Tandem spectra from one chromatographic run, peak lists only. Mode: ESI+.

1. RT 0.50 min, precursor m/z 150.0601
[105.0290 1000],
[150.0602 596],
[122.0131 312],
[130.0222 234],
[132.9323 220],
[89.0526 177],
[127.0304 170],
[148.0334 170],
[116.9699 163]

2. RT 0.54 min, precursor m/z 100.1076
[100.1077 1000],
[83.0797 306]

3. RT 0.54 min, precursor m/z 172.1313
[172.1299 1000],
[90.0510 148],
[158.0585 127],
[132.0021 103],
[129.0187 91],
[150.0121 91],
[132.9532 88],
[146.9569 51]

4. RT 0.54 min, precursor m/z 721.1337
[622.0259 1000],
[100.1087 830],
[623.0322 206],
[101.1100 91],
[83.0810 62],
[471.9289 44],
[371.9528 43],
[456.4069 41],
[556.5248 41],
[583.3937 41],
[513.2460 40],
[623.0972 40],
[682.0009 37],
[434.9496 35],
[540.0092 35],
[487.9171 34],
[494.1551 34],
[494.9818 34],
[550.6104 34],
[617.8574 34],
[337.0988 31],
[546.9152 29],
[624.0436 28],
[151.0713 26],
[606.9719 26],
[402.9352 25],
[524.1194 25],
[609.1207 25],
[712.8883 25],
[254.0857 24],
[469.1094 24],
[586.9575 24]

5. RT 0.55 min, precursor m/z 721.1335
[622.0268 1000],
[100.1085 557],
[623.0345 140],
[332.9602 48],
[393.0398 41],
[337.1073 33],
[576.7944 33],
[611.0039 33],
[83.0819 32],
[558.3856 32],
[567.4650 32],
[252.9610 30],
[410.9817 30],
[276.8983 28],
[364.0275 27],
[364.1142 27],
[428.9474 27],
[373.9461 26],
[394.0953 26],
[549.7637 26],
[662.0217 26],
[101.1115 25],
[167.0830 25],
[410.0882 25],
[512.9698 25],
[350.0722 24],
[626.1184 24],
[712.7978 24],
[338.1092 23],
[510.9480 23],
[538.3805 23],
[479.0300 22],
[559.1805 22],
[503.1454 21],
[617.1409 21]

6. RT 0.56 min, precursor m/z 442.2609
[100.1085 1000],
[233.0770 195],
[179.0671 133],
[379.1015 103],
[351.0060 97],
[348.1749 89],
[101.0866 86],
[130.0835 86],
[382.0749 83],
[209.0353 80],
[371.0913 80],
[337.0984 74],
[326.0963 71],
[101.1125 68],
[199.0275 68],
[304.0490 68],
[397.0782 68],
[127.0359 62],
[211.0549 59],
[230.9972 56],
[286.1264 56],
[370.8674 53],
[242.9882 47]

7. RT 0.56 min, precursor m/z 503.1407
[503.1338 1000],
[340.0770 129],
[342.0989 107],
[158.1206 104],
[341.0840 104],
[356.0495 104],
[172.1348 101],
[305.0562 95],
[261.0495 88],
[268.9610 88],
[501.5747 85],
[393.0522 79],
[416.0881 79],
[105.0285 73],
[237.0846 73],
[478.3294 73],
[315.0332 69],
[270.9116 66],
[277.0027 66],
[284.0321 63],
[247.0461 60],
[259.2910 57],
[369.2088 57],
[409.0461 57],
[366.1245 54],
[323.9539 50],
[498.4732 50]

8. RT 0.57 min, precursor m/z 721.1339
[622.0235 1000],
[100.1095 435],
[623.0334 158],
[101.1107 114],
[540.0035 43],
[416.9398 38],
[575.9926 35],
[100.0854 34],
[391.8782 34],
[83.0802 32],
[233.0977 32],
[457.9158 32],
[541.3959 32],
[171.0658 30],
[602.0369 30],
[618.6808 30],
[477.9871 28],
[541.9493 28],
[220.9720 27],
[320.0869 27],
[381.1220 25],
[470.0594 25],
[624.0547 25],
[431.9905 24],
[571.9403 23],
[337.0942 20],
[373.0508 20],
[413.9697 20],
[572.0370 20],
[621.4584 20],
[684.9835 20]

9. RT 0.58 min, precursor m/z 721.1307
[622.0278 1000],
[100.1072 715],
[623.0287 193],
[101.1115 137],
[539.9902 63],
[473.9665 62],
[381.0245 49],
[454.8112 43],
[540.0593 43],
[625.0287 41],
[554.9910 39],
[210.9101 38],
[461.8983 38],
[533.5552 38],
[601.9952 38],
[502.8892 36],
[518.8773 36],
[271.0722 34],
[364.0369 34],
[397.1081 34],
[480.4307 34],
[487.9359 34],
[576.8406 34],
[374.9716 32],
[475.9717 32],
[563.9947 32],
[626.4769 32],
[208.9659 31],
[460.0201 29],
[338.0983 28],
[570.1492 28],
[624.7964 27],
[685.7877 27],
[718.2464 27],
[412.0569 25],
[538.1276 25]

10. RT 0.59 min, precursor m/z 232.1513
[214.1442 1000],
[232.1549 550],
[218.0707 243],
[215.1513 143],
[100.1074 138],
[135.9393 132],
[125.0538 116],
[106.0341 111],
[211.0083 111],
[165.9483 90],
[149.0061 85]

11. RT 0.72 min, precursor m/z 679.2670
[365.1390 1000],
[337.1077 534],
[366.1407 339],
[338.1155 96],
[526.9729 59],
[223.0541 57],
[203.0578 55],
[85.0240 53],
[367.1392 53],
[552.9956 53],
[474.9249 51],
[526.8815 49],
[393.9795 47],
[243.1007 45],
[230.0698 43],
[342.9920 43],
[584.9812 43],
[414.8763 41],
[400.8748 39],
[578.1967 39],
[622.0233 39],
[637.3368 37],
[286.8776 35],
[405.0752 35],
[446.9695 35],
[451.0439 35],
[515.7726 35],
[535.9008 35],
[267.0263 33],
[413.1284 33]

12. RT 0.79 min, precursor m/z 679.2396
[365.1358 1000],
[337.1051 607],
[366.1342 227],
[338.1007 100],
[395.0390 72],
[367.1435 64],
[368.1242 58],
[575.9329 58],
[150.0580 56],
[303.8013 50],
[519.8666 50],
[313.0778 48],
[489.0396 42],
[534.9058 42],
[365.0240 40],
[562.7881 40],
[329.8238 38],
[163.0713 36],
[339.1110 36],
[376.8242 36],
[460.9154 36],
[490.3844 36],
[566.0929 34],
[404.8646 32],
[428.8531 32],
[589.8887 32],
[642.8906 32]

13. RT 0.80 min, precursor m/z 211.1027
[149.0560 1000],
[105.0296 432],
[152.0391 130],
[150.0636 127],
[183.0138 77],
[153.0190 65],
[105.0100 62],
[158.9622 62],
[163.0775 56],
[200.9943 53]

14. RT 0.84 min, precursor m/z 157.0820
[157.0822 1000],
[124.9981 176],
[111.0713 101],
[114.0435 81],
[123.0393 74],
[128.9463 74],
[133.9446 71],
[133.9657 71],
[152.9954 71],
[139.0722 64],
[118.9374 61],
[125.9621 61]

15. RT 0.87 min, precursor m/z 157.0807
[157.0829 1000],
[97.0595 99],
[106.9958 93],
[113.0567 76],
[144.9801 76],
[125.0001 73],
[88.9607 66],
[139.0236 63],
[141.0547 53],
[146.9525 53]

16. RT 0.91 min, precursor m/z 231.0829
[215.0239 1000],
[193.1304 627],
[161.9257 559],
[105.0287 474],
[158.9786 458],
[207.9644 441],
[212.7935 424],
[130.9895 407],
[152.9881 390],
[182.9893 390],
[214.1332 322],
[192.1584 305],
[197.0077 305]

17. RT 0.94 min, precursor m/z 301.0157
[221.0571 1000],
[186.0871 403],
[222.0594 228],
[223.0563 177],
[301.0124 175],
[220.0496 69],
[185.1086 53],
[206.0296 47],
[242.0571 47],
[111.1129 45],
[265.2626 45],
[157.0681 44],
[201.1210 44],
[240.1060 44],
[98.0234 41],
[185.0795 41],
[219.9786 41],
[240.0790 41],
[299.2043 39],
[212.9505 36],
[258.8468 35],
[267.0284 35],
[170.0673 32],
[247.0143 32],
[151.0365 30],
[219.0360 30],
[299.1125 30],
[207.0497 29],
[232.9185 29],
[237.0604 29],
[204.0245 27],
[194.0454 26],
[265.9843 26],
[229.1202 24]

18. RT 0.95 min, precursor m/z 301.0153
[221.0589 1000],
[223.0553 259],
[186.0892 151],
[222.0606 128],
[185.0795 111],
[301.0137 72],
[185.9759 31],
[205.0312 27],
[231.0502 25],
[155.9791 24],
[204.0457 24],
[299.1603 24],
[243.1732 23],
[275.0089 23],
[255.1308 21],
[262.9161 21]

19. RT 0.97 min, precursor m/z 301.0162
[221.0584 1000],
[223.0540 221],
[301.0189 209],
[222.0571 135],
[186.0894 134],
[185.0778 72],
[219.0463 47],
[125.9658 28],
[236.0475 27],
[187.0955 24],
[273.0339 23],
[193.0861 22],
[160.8980 21],
[126.0854 20]

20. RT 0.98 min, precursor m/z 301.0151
[221.0574 1000],
[223.0547 159],
[186.0888 128],
[222.0637 119],
[301.0132 110],
[185.0832 58],
[224.0584 31],
[232.0529 24],
[157.0542 23],
[145.0829 23],
[228.0524 23],
[205.0401 22],
[230.0755 22],
[163.0656 21],
[204.0340 21],
[182.9587 20],
[197.0099 20],
[224.0141 20]

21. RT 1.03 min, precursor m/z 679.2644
[365.1382 1000],
[337.1025 348],
[366.1418 296],
[562.5065 117],
[389.0899 86],
[338.0916 81],
[384.0688 81],
[602.0292 81],
[531.3937 75],
[560.8539 75],
[451.8977 65],
[476.0843 65],
[676.2579 65],
[545.7982 60],
[365.0613 55],
[560.9864 55],
[225.0399 52],
[278.8580 52],
[550.1072 52],
[323.9386 49],
[530.9906 49],
[193.0917 47],
[377.0731 47],
[574.2083 47],
[588.0666 47]

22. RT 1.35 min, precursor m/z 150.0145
[150.0144 1000],
[105.0275 884],
[138.0374 474],
[127.0124 385],
[136.0469 295],
[104.9825 282],
[139.9780 256]

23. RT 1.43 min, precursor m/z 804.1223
[183.0971 1000],
[644.0071 288],
[645.0140 129],
[489.8585 107],
[686.9172 88],
[642.8407 81],
[240.1862 72],
[314.9967 72],
[726.3394 72],
[145.0475 69],
[600.5649 69],
[229.1113 63],
[263.8771 63],
[458.7948 60],
[634.3761 60],
[723.9865 60],
[228.1278 56],
[233.0716 56],
[298.8782 56],
[746.8915 56],
[423.2601 53],
[430.7935 53],
[184.1000 50],
[337.1087 50],
[579.5098 50],
[618.1188 50],
[760.9551 50]

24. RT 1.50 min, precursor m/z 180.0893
[171.0835 1000],
[180.0898 821],
[162.0768 176],
[166.0831 105],
[172.0871 102],
[118.0423 91],
[143.0995 91],
[159.0647 88],
[173.0271 80],
[153.0901 77],
[176.1461 77],
[174.9543 71],
[146.0367 68],
[171.0216 65],
[161.0578 57],
[157.9668 45]

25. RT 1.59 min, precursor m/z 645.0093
[183.0994 1000],
[418.9282 654],
[337.1026 636],
[330.9875 564],
[529.8380 527],
[511.5112 491],
[337.1323 473],
[475.0134 455],
[509.3627 455],
[510.7595 455],
[558.4413 436],
[487.1047 418],
[550.0720 400],
[338.1035 382],
[283.0180 364],
[480.8373 364],
[315.1207 345],
[443.9453 345],
[490.9677 345],
[278.0631 327],
[466.8740 309],
[371.8463 291],
[515.3882 291]

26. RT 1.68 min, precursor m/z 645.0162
[645.0245 1000],
[491.9807 488],
[337.1043 415],
[596.5533 378],
[362.0930 366],
[432.7879 354],
[484.2701 341],
[526.7501 329],
[491.0334 317],
[333.2032 305],
[465.9996 305],
[211.0947 293],
[282.0146 268],
[454.7853 268],
[226.9659 256],
[556.8978 256],
[224.0459 244],
[464.9691 244],
[563.7741 244],
[569.0999 232],
[577.0968 232],
[418.9280 220],
[542.9539 220],
[429.0063 207],
[554.9514 195]

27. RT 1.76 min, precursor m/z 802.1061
[181.0817 1000],
[183.0969 308],
[644.0087 200],
[775.9675 111],
[691.6238 81],
[182.0809 78],
[556.9848 73],
[414.9511 70],
[184.1028 65],
[278.9861 65],
[462.9497 65],
[757.9318 65],
[359.0292 62],
[424.9694 57],
[457.0621 57],
[709.1731 57],
[602.0508 54],
[622.0262 54],
[639.9940 54],
[373.0107 49],
[487.3097 49],
[307.0197 46],
[452.0535 46],
[528.9916 46],
[686.8519 46],
[705.9767 46]

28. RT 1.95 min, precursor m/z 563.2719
[249.1557 1000],
[250.1607 517],
[337.0977 210],
[290.1993 92],
[479.0700 85],
[400.1447 75],
[338.1063 61],
[488.5308 61],
[497.0886 57],
[340.1194 50],
[443.0886 47],
[251.0981 45],
[232.0927 42],
[325.1273 42],
[472.0750 42],
[376.9654 40],
[487.5403 40],
[505.9110 40],
[268.0474 38],
[399.0876 38],
[465.0129 38],
[351.0763 37],
[190.1437 31],
[329.0470 31],
[502.2526 31],
[245.0238 30],
[346.0479 30],
[403.9851 28]

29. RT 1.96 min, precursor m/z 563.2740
[249.1555 1000],
[250.1605 230],
[337.1025 158],
[251.1678 30],
[450.4684 22]

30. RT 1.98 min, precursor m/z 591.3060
[249.1560 1000],
[365.1462 223],
[421.0410 116],
[427.1122 110],
[347.1421 92],
[281.0662 83],
[393.0288 83],
[300.1513 80],
[337.1183 80],
[486.5531 80],
[478.0609 68],
[498.0420 68],
[259.0252 65],
[508.9212 65],
[327.0515 62],
[250.1571 59],
[285.1330 56],
[309.0939 56],
[385.1458 56],
[396.8274 56],
[365.0959 53],
[288.9639 50],
[372.0926 50],
[484.9908 50],
[547.0405 50],
[366.1461 47],
[407.0304 47],
[482.9235 47],
[489.5426 47]

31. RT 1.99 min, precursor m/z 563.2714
[249.1563 1000],
[250.1617 199],
[337.1013 194],
[338.1102 61],
[337.0604 34],
[484.1486 32],
[450.8713 30],
[430.5283 28],
[252.0753 27],
[365.1472 26],
[436.9886 26],
[502.0592 22],
[471.0784 22],
[371.1483 21],
[391.9355 20],
[450.8244 20]

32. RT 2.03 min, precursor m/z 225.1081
[225.1085 1000],
[223.0363 148],
[81.0639 116],
[161.9456 100],
[107.0371 93],
[149.0928 93],
[187.0442 93],
[213.9724 90],
[137.0168 87],
[207.0952 87],
[127.0342 84],
[163.0257 84],
[183.0189 84],
[184.9718 84],
[145.1017 80],
[123.9399 77],
[169.0488 77],
[133.0994 64],
[159.9656 61],
[199.1314 61],
[194.0766 58]

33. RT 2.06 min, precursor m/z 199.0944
[199.0954 1000],
[105.9485 105],
[153.0880 98],
[179.0675 98],
[175.9700 95],
[105.0248 91],
[154.0535 81],
[174.9731 81],
[183.9833 81],
[157.9953 78],
[187.0404 78],
[152.9954 71],
[177.9526 64],
[84.0123 61],
[106.0330 57],
[190.9975 57],
[192.9831 57]

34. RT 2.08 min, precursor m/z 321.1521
[321.1513 1000],
[303.1420 532],
[319.1427 103],
[220.0876 98],
[211.0386 92],
[223.1276 86],
[221.0684 83],
[225.0619 83],
[218.9032 69],
[155.0616 66],
[201.0540 66],
[233.0679 66],
[273.0891 66],
[109.0616 63],
[139.0346 63],
[267.1517 63],
[294.0761 63],
[253.0727 60],
[305.0560 60],
[304.1445 55],
[234.9764 52],
[315.1293 52],
[105.0301 49],
[257.0804 49],
[261.0840 46]

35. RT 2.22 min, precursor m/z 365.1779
[365.1777 1000],
[347.1692 141],
[243.0979 103],
[363.2778 50],
[349.0815 40],
[275.0692 28],
[323.2291 28],
[291.0989 27],
[334.1302 27],
[278.0862 26],
[312.0181 26],
[181.0473 25],
[323.1008 25],
[118.0808 24],
[188.9963 24],
[249.1100 23],
[323.0750 23],
[298.9095 22],
[139.1294 20],
[233.1179 20],
[363.1677 20],
[123.0360 17],
[265.1289 17],
[322.2126 17]

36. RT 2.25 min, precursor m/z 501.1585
[501.1588 1000],
[283.1490 20],
[185.0735 16],
[337.1062 14],
[187.1358 13],
[110.0581 13],
[268.0625 12],
[351.1034 12],
[484.1253 12],
[267.1386 11],
[100.1168 11],
[346.0616 11],
[291.1910 11],
[452.0574 11],
[486.1195 11],
[203.0247 10],
[351.0291 10],
[357.1117 10],
[437.1035 10],
[359.0260 9],
[184.0712 9],
[297.0339 9],
[91.0503 9],
[284.1011 9],
[295.0846 9],
[325.9413 9],
[383.1562 9],
[418.1286 9],
[445.1234 9],
[397.1360 8],
[415.0676 8],
[416.0830 8],
[426.6938 8],
[498.1482 8],
[185.0135 7],
[311.0600 7]

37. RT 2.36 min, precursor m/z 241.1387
[241.1409 1000],
[195.0954 141],
[164.0786 136],
[220.0477 106],
[223.1306 103],
[197.1214 98],
[191.0561 87],
[197.0953 87],
[217.0061 87],
[187.0603 79],
[115.0747 73],
[126.0599 73],
[197.0045 73],
[181.0454 71],
[105.0296 65],
[185.0812 65],
[197.0785 65],
[209.1032 65],
[159.1207 62],
[123.0732 60],
[206.1125 60],
[159.9684 54],
[211.1259 52],
[86.0560 46],
[101.0524 46],
[155.1033 46],
[204.1050 46]

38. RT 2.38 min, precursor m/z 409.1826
[409.1835 1000],
[407.1885 125],
[106.0243 87],
[124.0384 66],
[313.0883 46],
[250.0709 45],
[193.1069 41],
[99.0382 40],
[227.1512 33],
[407.2484 32],
[248.1106 31],
[177.1298 30],
[236.9540 29],
[173.0597 28],
[203.0507 28],
[251.0768 28],
[112.0668 27],
[405.1600 27],
[228.0723 26],
[275.0813 26],
[290.0488 25],
[291.0094 25],
[303.0693 25],
[234.9286 23],
[351.2069 23],
[380.0273 23],
[232.0706 22],
[253.7808 22],
[389.1310 22],
[149.0546 20],
[365.1037 20],
[407.3135 20],
[230.0991 19],
[245.0401 19],
[345.1325 19],
[354.2090 19]

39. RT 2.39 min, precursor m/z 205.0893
[205.0899 1000],
[187.0921 281],
[183.0776 118],
[123.0756 112],
[95.0793 106],
[151.0710 78],
[169.0923 70],
[161.0647 66],
[181.9461 62],
[149.0941 58],
[184.0745 58],
[159.0981 54],
[165.1333 54],
[96.0849 52],
[185.0996 52],
[174.0713 48],
[105.0276 44],
[107.0628 44],
[168.9457 42],
[123.0600 40],
[192.0697 40],
[201.9330 36],
[159.1206 32]

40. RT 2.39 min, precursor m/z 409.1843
[409.1869 1000],
[407.1911 777],
[203.0506 102],
[227.1274 100],
[209.0755 95],
[184.0445 92],
[349.1846 92],
[250.9678 85],
[268.0839 81],
[243.0524 76],
[298.1869 76],
[211.1196 73],
[255.1083 73],
[316.0613 73],
[284.0946 69],
[369.1607 69],
[194.0453 64],
[372.9933 64],
[167.0677 62],
[181.0481 62],
[378.9801 59],
[389.1866 59],
[288.9786 57],
[211.0959 55],
[273.0817 55],
[315.1655 55],
[336.1158 55],
[353.1333 55],
[249.1031 50],
[130.0797 47],
[215.0770 47],
[284.0349 47],
[285.0303 47],
[293.1263 47],
[101.0522 45],
[225.1120 45]

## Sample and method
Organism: Homo sapiens
Mass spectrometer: maXis
Clinical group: healthy
Material: skin
Dataset: DrugMetabolism
